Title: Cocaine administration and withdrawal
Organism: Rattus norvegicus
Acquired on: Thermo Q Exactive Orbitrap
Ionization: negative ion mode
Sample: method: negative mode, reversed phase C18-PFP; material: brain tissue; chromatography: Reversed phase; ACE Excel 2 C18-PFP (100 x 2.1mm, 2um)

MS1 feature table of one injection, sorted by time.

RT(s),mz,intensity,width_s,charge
102,269.1,8.8e3,2,-
102,266.1,6.7e3,3,-
102,400.2,3.1e4,2,-
102,259.1,2.1e4,2,-
102,227.2,1.8e4,2,-
102,635.3,9.5e3,2,1
102,520.2,8.4e3,2,-
102,175.1,7.5e3,5,-
103,395.1,8.8e3,3,1
103,565.1,7.9e3,2,-
103,160.0,2.8e4,2,-
103,684.0,1.4e4,1,1
103,467.1,1.1e4,2,-
103,229.2,9.7e3,2,-
103,761.2,8.5e3,2,-
103,740.1,7.2e3,2,1
103,412.0,6.4e3,2,-
104,553.1,1.1e4,2,1
104,263.1,7.9e3,3,-
104,244.2,6.5e3,2,-
104,331.2,6.5e3,2,-
104,375.2,5.7e3,2,-
104,257.1,3.8e4,2,-
104,194.1,1.0e4,2,-
104,499.2,9.6e3,3,-
104,125.0,9.0e3,3,-
104,497.0,7.4e3,3,-
104,454.2,6.8e3,3,-
105,258.1,2.6e4,2,-
105,267.2,1.5e4,2,-
105,854.2,8.2e3,6,1
105,447.3,6.8e3,2,-
105,400.1,2.9e4,2,1
105,288.2,8.7e3,2,-
105,549.3,7.5e3,2,-
105,221.2,6.4e3,2,-
105,362.2,2.4e4,2,1
105,469.3,1.1e4,3,-
105,468.2,7.0e3,4,-
106,383.2,2.4e4,2,1
